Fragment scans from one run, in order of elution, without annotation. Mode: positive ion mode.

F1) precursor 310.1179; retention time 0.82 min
84.0556 = 13; 96.0555 = 100; 215.0699 = 13; 227.0700 = 31; 310.1182 = 66

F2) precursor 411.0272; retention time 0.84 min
58.0655 = 22; 86.0964 = 100; 96.0553 = 4; 411.0283 = 28

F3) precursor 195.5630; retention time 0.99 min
121.0507 = 7; 122.0584 = 14; 126.0498 = 8; 133.0575 = 5; 135.0439 = 4; 136.0472 = 14; 140.0652 = 6; 145.0571 = 8; 154.0630 = 6; 158.0725 = 4; 159.0551 = 22; 160.0629 = 10; 168.0603 = 100

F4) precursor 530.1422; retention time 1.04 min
121.0504 = 12; 150.1582 = 5; 191.0672 = 8; 335.1138 = 23; 405.1298 = 100; 468.6708 = 6

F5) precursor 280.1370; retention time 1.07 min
135.0438 = 84; 136.0472 = 100; 280.1367 = 34

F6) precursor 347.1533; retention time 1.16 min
84.0444 = 4; 135.0438 = 100; 136.0472 = 80; 347.1534 = 47

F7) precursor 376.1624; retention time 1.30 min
135.0437 = 10; 166.0722 = 89; 241.1167 = 100

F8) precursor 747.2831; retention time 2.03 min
135.0438 = 100; 239.1017 = 7; 300.1094 = 22; 374.1450 = 76

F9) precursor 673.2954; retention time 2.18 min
137.0820 = 15; 259.1187 = 85; 271.1186 = 33; 284.1153 = 15; 298.1290 = 14; 315.1559 = 100

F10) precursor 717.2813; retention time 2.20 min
137.0822 = 20; 149.0824 = 5; 259.1188 = 95; 271.1190 = 38; 284.1143 = 17; 298.1290 = 9; 315.1561 = 100; 599.2016 = 4

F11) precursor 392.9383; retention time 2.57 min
60.0560 = 79; 61.0530 = 7; 61.0594 = 8; 252.9748 = 9; 270.0001 = 4; 311.0147 = 7; 312.0224 = 14; 332.8874 = 20; 333.8905 = 100; 392.9388 = 13

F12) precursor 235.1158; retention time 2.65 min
110.0711 = 68; 111.0679 = 11; 111.0745 = 62; 112.0713 = 8; 112.0779 = 14; 217.1702 = 3; 235.1161 = 100

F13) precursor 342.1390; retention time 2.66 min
86.0964 = 3; 135.0663 = 19; 136.0705 = 10; 220.0827 = 4; 220.1019 = 2; 257.1031 = 16; 258.1063 = 57; 342.1388 = 100

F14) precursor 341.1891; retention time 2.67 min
135.0662 = 38; 219.0986 = 7; 257.1029 = 100

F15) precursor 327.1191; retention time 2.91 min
135.0663 = 32; 257.1029 = 100; 327.1196 = 97

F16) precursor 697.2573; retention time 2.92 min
135.0662 = 20; 219.0985 = 21; 220.1062 = 4; 257.1032 = 31; 273.0974 = 21; 341.1351 = 94; 357.1300 = 100

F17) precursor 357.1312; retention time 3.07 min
135.0663 = 82; 219.0988 = 48; 220.1066 = 9; 273.0980 = 43; 357.1301 = 100

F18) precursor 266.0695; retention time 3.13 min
91.0542 = 4; 103.0057 = 15; 144.0321 = 100; 266.0688 = 32

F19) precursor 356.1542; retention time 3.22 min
135.0663 = 14; 136.0703 = 6; 233.1142 = 1; 234.1176 = 2; 257.1031 = 13; 258.1063 = 36; 356.1540 = 100

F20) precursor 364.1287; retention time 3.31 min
70.0654 = 12; 86.0964 = 11; 98.0714 = 10; 105.0702 = 5; 110.0712 = 6; 120.0807 = 5; 135.0439 = 9; 184.0868 = 26; 193.9042 = 4; 209.0598 = 5; 212.0816 = 60; 227.0692 = 12; 237.0544 = 12; 242.0559 = 18; 242.0922 = 100; 242.1166 = 6; 250.0863 = 8; 267.0673 = 8; 278.0816 = 7; 307.0836 = 11; 308.0914 = 13; 320.0931 = 4; 347.1014 = 6

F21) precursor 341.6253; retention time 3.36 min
135.0663 = 41; 257.1030 = 100; 258.1062 = 7

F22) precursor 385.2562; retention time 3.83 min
121.0508 = 11; 135.0438 = 11; 230.0923 = 10; 242.0920 = 3; 244.1078 = 11; 257.0999 = 3; 283.1065 = 4; 318.1152 = 51; 319.1194 = 2; 335.1134 = 3; 336.1216 = 3; 350.1155 = 3; 364.1277 = 3; 365.1367 = 17; 385.2557 = 100

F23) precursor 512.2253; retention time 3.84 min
69.0450 = 18; 257.1030 = 6; 325.1407 = 9; 353.1354 = 100; 381.1304 = 7; 399.1412 = 8; 512.2249 = 41

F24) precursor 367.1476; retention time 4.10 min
135.0439 = 3; 216.1131 = 3; 217.1162 = 4; 244.1078 = 32; 245.1111 = 61; 367.1476 = 100

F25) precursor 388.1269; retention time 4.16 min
55.0545 = 5; 67.0546 = 11; 69.0704 = 4; 79.0544 = 8; 81.0699 = 13; 91.0540 = 12; 93.0698 = 10; 95.0852 = 16; 105.0698 = 10; 107.0856 = 5; 109.1014 = 5; 119.0853 = 6; 131.0858 = 12; 135.0665 = 7; 174.8695 = 4; 210.9096 = 5; 257.1039 = 10; 294.9445 = 6; 328.8940 = 7; 341.1338 = 8; 388.1252 = 100

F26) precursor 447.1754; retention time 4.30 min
135.0439 = 48; 255.0878 = 3; 311.1266 = 9; 312.1325 = 75; 377.1246 = 5; 432.1541 = 5; 447.1801 = 100

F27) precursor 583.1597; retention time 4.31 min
135.0441 = 12; 241.1083 = 5; 269.1031 = 86; 391.1401 = 78; 461.1216 = 4; 475.1714 = 9; 583.1605 = 100

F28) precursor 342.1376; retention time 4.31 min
135.0440 = 6; 135.0663 = 12; 220.0828 = 100

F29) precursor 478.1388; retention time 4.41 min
135.0439 = 5; 204.0653 = 5; 269.1031 = 15; 270.1062 = 31; 271.1089 = 29; 272.1107 = 17; 285.0976 = 5; 356.0984 = 13; 367.1482 = 5; 392.1430 = 18; 393.1456 = 34; 394.1479 = 100

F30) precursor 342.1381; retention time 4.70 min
135.0440 = 6; 135.0663 = 12; 220.0828 = 100; 258.1063 = 5

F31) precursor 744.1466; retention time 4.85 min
290.0221 = 22; 318.0169 = 29; 403.0333 = 100; 421.0439 = 66

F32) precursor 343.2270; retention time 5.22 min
67.0545 = 30; 69.0701 = 22; 79.0543 = 35; 81.0699 = 74; 91.0541 = 36; 93.0698 = 36; 95.0854 = 35; 105.0698 = 34; 107.0490 = 19; 107.0853 = 21; 109.0647 = 47; 117.0697 = 35; 119.0854 = 28; 129.0696 = 26; 131.0853 = 40; 133.0646 = 21; 133.1010 = 22; 143.0853 = 27; 145.1010 = 26; 155.0853 = 24; 157.1011 = 26; 159.1167 = 23; 169.1010 = 23; 171.1166 = 22; 183.1164 = 24; 197.1323 = 20; 325.2157 = 60; 343.2231 = 100

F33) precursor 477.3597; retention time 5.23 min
57.0452 = 4; 67.0545 = 5; 79.0543 = 5; 91.0539 = 4; 93.0697 = 5; 127.0613 = 100; 269.1032 = 4; 270.1058 = 5; 354.1183 = 4; 355.1223 = 11; 393.1449 = 7; 477.3582 = 37

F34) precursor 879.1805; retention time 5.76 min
135.0438 = 100; 404.0325 = 21; 422.0436 = 30; 538.0676 = 12; 556.0810 = 23

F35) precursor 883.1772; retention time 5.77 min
135.0439 = 100; 408.0294 = 16; 426.0393 = 17; 501.9120 = 5; 542.0692 = 7; 560.0747 = 17

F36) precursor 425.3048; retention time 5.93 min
71.0494 = 8; 71.0857 = 100; 81.0698 = 6; 83.0856 = 5; 93.0697 = 4; 95.0856 = 5; 99.0804 = 37; 109.1007 = 4; 115.0751 = 8; 119.0851 = 4; 127.0753 = 7; 355.2630 = 6; 367.2642 = 4; 407.2959 = 12; 425.3011 = 68

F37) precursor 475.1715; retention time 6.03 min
269.1028 = 42; 391.1393 = 68; 475.1714 = 100

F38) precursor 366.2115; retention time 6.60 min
244.1077 = 42; 306.2504 = 5; 339.2477 = 4; 348.2610 = 100; 366.2141 = 62

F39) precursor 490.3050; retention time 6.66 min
110.0711 = 78; 135.0438 = 4; 168.0773 = 5; 232.1078 = 83; 270.1050 = 4; 362.2739 = 6; 368.2697 = 5; 392.1437 = 6; 446.3322 = 5; 472.2948 = 3; 490.3056 = 100

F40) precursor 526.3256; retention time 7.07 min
120.9659 = 11; 145.9977 = 10; 176.9921 = 43; 195.0019 = 9; 403.3181 = 10; 465.2734 = 26; 483.2840 = 100; 526.3271 = 17

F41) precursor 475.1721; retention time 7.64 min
83.0855 = 4; 104.9679 = 3; 122.9784 = 2; 269.1029 = 32; 391.1400 = 53; 457.3007 = 3; 475.1716 = 100

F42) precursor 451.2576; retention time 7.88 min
51.0197 = 1; 120.9660 = 6; 141.9534 = 2; 158.9814 = 5; 174.9763 = 2; 176.9920 = 26; 193.1805 = 2; 229.7505 = 2; 288.2894 = 2; 321.2609 = 2; 451.2575 = 100

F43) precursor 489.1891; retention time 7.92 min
58.0364 = 3; 110.0804 = 4; 193.9547 = 4; 206.2107 = 4; 239.1394 = 3; 241.2434 = 3; 269.1023 = 28; 391.1400 = 33; 489.1874 = 100

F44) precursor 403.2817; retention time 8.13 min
80.1151 = 6; 132.9645 = 25; 385.2719 = 75; 403.2853 = 100

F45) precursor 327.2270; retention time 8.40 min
65.9960 = 3; 105.0697 = 4; 135.0662 = 8; 257.1033 = 32; 327.2268 = 100

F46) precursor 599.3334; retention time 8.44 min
64.9777 = 6; 130.8610 = 6; 135.0663 = 10; 158.2023 = 6; 175.0242 = 7; 210.2076 = 7; 257.1033 = 15; 318.9856 = 8; 320.3009 = 7; 341.1347 = 100

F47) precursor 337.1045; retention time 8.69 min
64.9777 = 100; 200.9506 = 19; 337.1041 = 50

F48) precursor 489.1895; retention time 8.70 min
80.9479 = 14; 85.1008 = 5; 90.9765 = 12; 158.9633 = 8; 216.9230 = 15; 269.1026 = 26; 315.9138 = 6; 391.1376 = 31; 395.7102 = 6; 489.1872 = 100

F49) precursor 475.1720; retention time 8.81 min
135.0439 = 3; 269.1027 = 33; 339.8522 = 2; 391.1397 = 60; 475.1715 = 100

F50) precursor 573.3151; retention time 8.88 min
219.9244 = 2; 272.9104 = 2; 279.0852 = 17; 314.1232 = 3; 329.1068 = 3; 363.1169 = 46; 573.3151 = 100

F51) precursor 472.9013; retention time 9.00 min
64.9777 = 100; 90.9763 = 5; 200.9520 = 84

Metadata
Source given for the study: environmental samples
MS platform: Q Exactive
Study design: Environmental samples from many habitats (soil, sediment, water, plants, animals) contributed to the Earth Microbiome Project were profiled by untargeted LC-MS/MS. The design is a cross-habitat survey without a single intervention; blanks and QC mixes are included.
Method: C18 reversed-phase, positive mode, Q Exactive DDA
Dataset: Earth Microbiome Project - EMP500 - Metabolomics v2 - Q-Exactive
